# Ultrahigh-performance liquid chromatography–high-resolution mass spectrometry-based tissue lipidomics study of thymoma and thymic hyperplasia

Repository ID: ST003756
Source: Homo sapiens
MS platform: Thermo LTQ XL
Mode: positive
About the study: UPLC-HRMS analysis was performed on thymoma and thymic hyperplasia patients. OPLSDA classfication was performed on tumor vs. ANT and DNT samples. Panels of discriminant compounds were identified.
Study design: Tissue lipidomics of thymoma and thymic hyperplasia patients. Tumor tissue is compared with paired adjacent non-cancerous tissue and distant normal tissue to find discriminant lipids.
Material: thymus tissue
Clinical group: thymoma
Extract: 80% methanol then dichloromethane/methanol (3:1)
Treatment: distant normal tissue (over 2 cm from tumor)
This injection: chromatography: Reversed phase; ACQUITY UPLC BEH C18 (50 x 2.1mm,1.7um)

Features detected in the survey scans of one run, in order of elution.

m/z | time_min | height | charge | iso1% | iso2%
191.085 | 15.82 | 3.8e3 | - | - | -
905.897 | 15.82 | 3.5e3 | - | - | -
878.777 | 15.82 | 3.5e3 | - | - | -
866.720 | 15.84 | 2.3e4 | 1 | 51 | -
832.711 | 15.84 | 6.2e3 | 1 | 57 | -
949.340 | 15.85 | 2.6e4 | 1 | 53 | 35
948.339 | 15.85 | 2.4e4 | - | - | -
102.369 | 15.85 | 1.1e4 | - | - | -
196.844 | 15.85 | 6.7e3 | - | - | -
664.658 | 15.85 | 5.6e3 | 1 | 48 | -
897.691 | 15.85 | 4.3e3 | - | - | -
828.688 | 15.85 | 3.7e3 | - | - | -
971.843 | 15.85 | 3.5e3 | - | - | -
800.745 | 15.85 | 3.5e3 | - | - | -
102.258 | 15.87 | 1.4e4 | - | - | -
970.780 | 15.87 | 7.7e3 | 1 | 76 | -
102.480 | 15.87 | 7.1e3 | - | - | -
858.727 | 15.87 | 4.7e3 | 1 | 41 | -
694.668 | 15.87 | 3.8e3 | - | - | -
845.802 | 15.87 | 3.5e3 | 1 | 67 | -
171.149 | 15.89 | 4.5e4 | - | - | -
942.750 | 15.89 | 7.5e3 | 1 | 64 | -
831.724 | 15.89 | 4.3e3 | - | - | -
352.247 | 15.89 | 3.8e3 | - | - | -
842.701 | 15.89 | 3.6e3 | - | - | -
920.824 | 15.91 | 7.1e4 | 1 | 48 | -
324.216 | 15.91 | 6.9e4 | - | - | -
740.674 | 15.91 | 6.6e4 | 1 | 32 | -
892.794 | 15.91 | 5.8e4 | 1 | 53 | -
866.777 | 15.91 | 1.4e4 | 1 | 66 | 24
776.672 | 15.91 | 1.1e4 | 1 | 51 | -
802.688 | 15.91 | 8.6e3 | 1 | 63 | -
143.154 | 15.91 | 8.2e3 | - | - | -
1054.293 | 15.91 | 5.2e3 | 1 | 102 | 73
936.818 | 15.91 | 5.2e3 | 1 | 59 | -
1057.293 | 15.91 | 4.1e3 | - | - | -
963.836 | 15.91 | 3.5e3 | - | - | -
871.737 | 15.91 | 3.3e3 | - | - | -
224.956 | 15.91 | 3.3e3 | - | - | -
712.643 | 15.92 | 4.7e4 | 1 | 42 | 8
